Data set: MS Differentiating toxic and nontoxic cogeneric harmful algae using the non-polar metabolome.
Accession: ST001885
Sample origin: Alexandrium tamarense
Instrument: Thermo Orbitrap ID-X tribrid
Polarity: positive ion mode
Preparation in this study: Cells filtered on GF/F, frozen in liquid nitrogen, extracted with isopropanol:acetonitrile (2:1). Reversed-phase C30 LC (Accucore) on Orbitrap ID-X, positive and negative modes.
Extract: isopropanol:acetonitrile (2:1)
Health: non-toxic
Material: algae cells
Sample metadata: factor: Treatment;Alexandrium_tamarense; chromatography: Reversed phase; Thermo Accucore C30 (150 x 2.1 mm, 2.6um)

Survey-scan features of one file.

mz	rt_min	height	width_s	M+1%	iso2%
839.528	3.98	5.5e6	5	54	17
752.567	3.98	3.2e6	4	45	14
425.447	4.01	9.5e7	4	29	5
512.551	4.01	3.1e7	4	35	6
849.886	4.01	2.7e7	3	59	17
526.567	4.01	1.9e7	4	37	5
470.504	4.01	4.4e6	4	28	5
583.433	4.03	3.3e6	5	40	6
802.618	4.04	4.7e7	4	53	17
578.478	4.04	9.7e6	5	42	7
628.494	4.04	5.3e6	5	44	10
744.562	4.04	5.3e6	4	41	9
823.604	4.05	4.1e7	4	52	13
908.630	4.07	6.1e6	4	50	14
812.555	4.09	6.1e6	4	45	11
704.525	4.13	2.7e7	4	50	13
709.480	4.13	6.3e6	5	48	14
732.556	4.13	6.1e6	5	59	15
795.573	4.17	1.3e7	4	48	14
842.650	4.21	3.8e7	4	56	16
758.614	4.21	8.2e6	5	47	11
766.583	4.22	3.3e6	5	49	13
630.509	4.25	5.0e6	9	-	-
742.619	4.26	1.1e7	4	47	12
680.525	4.28	1.0e8	4	47	12
770.578	4.28	2.0e7	4	51	12
685.480	4.28	1.6e7	5	49	11
775.533	4.28	5.6e6	4	49	11
708.556	4.29	1.8e7	5	50	13
689.550	4.33	3.8e6	5	43	10
758.572	4.39	3.7e7	4	55	17
730.541	4.40	2.5e8	4	53	15
735.495	4.40	2.2e7	6	54	15
580.494	4.44	2.5e7	6	37	6
569.435	4.44	3.7e6	4	41	11
590.514	4.46	3.4e7	6	41	8
585.449	4.46	9.3e6	6	37	7
820.593	4.47	1.3e7	4	47	15
825.549	4.48	5.2e6	3	59	15
792.575	4.49	4.4e7	4	48	12
612.496	4.49	5.8e6	3	41	10
603.535	4.49	5.2e6	4	43	10
775.549	4.49	4.6e6	4	43	12
797.530	4.49	4.2e6	3	50	13
572.504	4.50	1.3e7	5	45	8
800.604	4.50	4.5e6	6	59	13
609.449	4.52	4.6e6	4	40	9
635.464	4.53	3.6e7	5	42	9
828.634	4.54	2.0e8	5	56	15
630.509	4.54	1.6e8	4	43	10
604.494	4.54	1.4e7	5	42	9
613.483	4.54	6.0e6	5	43	9
1247.940	4.54	5.1e6	4	87	40
285.242	4.54	4.0e6	4	19	-
728.604	4.55	5.5e7	5	46	11
850.617	4.55	3.4e6	4	50	14
658.541	4.57	9.5e6	7	44	10
424.451	4.58	8.7e6	6	33	6
746.578	4.61	1.3e7	4	48	12
751.533	4.61	4.9e6	4	47	13
656.525	4.63	5.7e6	5	44	8
1129.685	4.63	3.6e6	6	70	30
732.556	4.67	7.1e6	5	57	14
550.629	4.70	3.4e6	4	43	8
604.530	4.71	2.6e7	4	41	8
586.519	4.71	1.1e7	4	42	8
626.512	4.71	7.1e6	4	41	8
1054.653	4.72	9.6e6	6	70	27
535.433	4.73	3.3e6	4	31	5
905.949	4.78	8.6e6	3	66	19
498.536	4.78	3.5e6	5	37	7
453.478	4.79	6.3e7	4	32	5
540.583	4.79	2.9e7	4	35	5
554.598	4.79	1.8e7	4	37	7
710.572	4.79	3.8e6	4	42	13
772.594	4.79	3.6e6	4	48	11
682.541	4.79	2.4e7	4	49	11
920.698	4.79	2.0e7	4	61	20
606.509	4.79	9.1e6	5	43	9
687.496	4.79	6.3e6	4	46	11
806.591	4.79	4.4e6	5	55	12
611.465	4.79	4.2e6	4	38	7
1115.925	4.82	6.7e6	4	78	31
764.574	4.84	1.4e8	7	53	15
750.559	4.84	1.4e8	7	52	-
1413.005	4.84	4.5e7	5	99	50
710.518	4.84	7.2e6	7	-	-
753.569	4.84	3.5e6	7	17	-
1370.958	4.85	2.7e7	4	92	47
1427.021	4.85	2.5e7	5	101	56
1342.927	4.85	2.4e7	4	92	44
680.480	4.86	9.3e7	4	49	11
663.454	4.86	5.7e7	4	44	10
708.512	4.87	6.1e7	7	49	-
752.565	4.87	1.9e7	7	-	-
778.590	4.87	1.1e7	5	53	-
736.543	4.87	5.5e6	7	53	12
1347.882	4.87	5.0e6	4	90	47
685.436	4.88	7.5e6	7	49	13
804.575	5.00	9.8e6	4	49	12
